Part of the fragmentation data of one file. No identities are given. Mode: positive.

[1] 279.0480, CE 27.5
strong (>30%): 279.0479
medium (5-30%): 98.9759 158.9973 219.0187 255.0383
weak (<5%): 56.9658 80.9177 84.0817 116.9863 136.9402 237.0292 247.7560

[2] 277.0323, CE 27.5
strong (>30%): 277.0323
medium (5-30%): 71.1009 71.1043 88.9586

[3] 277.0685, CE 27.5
strong (>30%): 50.0408 74.9699 197.9487 277.0676

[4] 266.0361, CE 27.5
strong (>30%): 261.0307
medium (5-30%): 101.0089 119.0193 177.0096 219.0202 243.0200
weak (<5%): 158.9991

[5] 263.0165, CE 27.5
strong (>30%): 263.0168
medium (5-30%): 203.0412
weak (<5%): 53.9710 179.8998 181.0868

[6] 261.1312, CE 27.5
strong (>30%): 261.1310
weak (<5%): 56.9655 84.0813 85.0289 91.0547 98.9757 130.0654 170.0605 219.0167 237.0287

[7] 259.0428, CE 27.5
strong (>30%): 259.0428
weak (<5%): 93.0850 97.0285 125.0715 142.0327

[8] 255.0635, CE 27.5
strong (>30%): 112.8961 255.0628
medium (5-30%): 114.8940 175.9413 176.9350 181.9621
weak (<5%): 243.1440

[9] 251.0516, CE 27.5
strong (>30%): 98.9847 100.0249 163.0390 172.9933 196.0094 214.0198 228.0355
medium (5-30%): 61.0293 72.0816 82.0145 85.0292 89.1080 118.0353 126.9880 144.9985 157.0256 168.0146 177.0246 187.0090 191.0040 205.0197 207.1213 234.1119
weak (<5%): 56.9657 119.0191 135.0439 174.9920 177.9980 178.0828 210.0237 219.0256

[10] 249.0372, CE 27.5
strong (>30%): 94.9299 249.0371
medium (5-30%): 56.9656 98.9760

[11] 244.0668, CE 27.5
strong (>30%): 101.0089 119.0193 178.0105 220.0213
medium (5-30%): 102.0095 120.0201 137.0296 142.0350 160.0000 161.0296 177.0095 179.0067 179.0401 202.0106 218.0418 219.0201 221.0176 221.0487 226.0101
weak (<5%): 143.0191 184.0460 238.9840

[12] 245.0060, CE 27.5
strong (>30%): 104.1076
medium (5-30%): 60.0817 101.0091 105.1113 119.0196
weak (<5%): 70.0659 91.8800 117.9194

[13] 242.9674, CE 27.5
strong (>30%): 104.1075

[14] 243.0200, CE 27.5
strong (>30%): 119.0192 177.0095 219.0200 243.0198
medium (5-30%): 98.9759 101.0088 116.9862 140.9883 158.9989 201.0091 217.0408 220.0212 225.0080
weak (<5%): 137.0295 182.9985

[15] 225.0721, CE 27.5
strong (>30%): 101.0089 119.0193 142.0350 161.0298 179.0403
medium (5-30%): 82.9984 124.0250 137.0296 160.0456 177.0097 184.0455 202.0561 219.0203
weak (<5%): 158.9990

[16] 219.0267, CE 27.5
strong (>30%): 72.0814 84.0813 195.7815 219.0264
medium (5-30%): 202.1095

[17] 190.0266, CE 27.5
strong (>30%): 53.9443 55.0187 57.0343 61.0292 72.0819 73.0289 84.0815 97.0290 98.9756 101.0088 115.0241 130.0864 143.0192 145.0342 172.0967 172.1334

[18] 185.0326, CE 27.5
strong (>30%): 101.0088 102.0094 119.0193 120.0202 143.0359
medium (5-30%): 52.0433 87.9317 120.1509 121.0174 138.0311 162.0306 180.0423

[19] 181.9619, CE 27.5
strong (>30%): 73.0292 94.9301 98.9758 117.9903 136.0759 181.9623
medium (5-30%): 61.0293 85.0289 99.9792 116.9862 119.0189 136.0007 142.0348 143.0196 151.9510 155.0189 173.0313 175.9269

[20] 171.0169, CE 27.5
strong (>30%): 82.0941 112.8962 119.0184 138.0286 171.0160

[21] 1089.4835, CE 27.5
strong (>30%): 583.2194 643.2393
medium (5-30%): 425.1628 439.1352 441.1932 453.1536 467.1727 468.1790 469.1888 481.1479 495.1643 496.1709 555.2244 615.2454 642.2328 644.2405
weak (<5%): 426.1702 584.2219

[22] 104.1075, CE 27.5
strong (>30%): 60.0817 104.1075
weak (<5%): 58.0660 87.0447

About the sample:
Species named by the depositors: Erythrina variegata
Instrument: Q Exactive
Title: Reference metabolome of Erythrina variegata, several tissues, redundant spectra removed
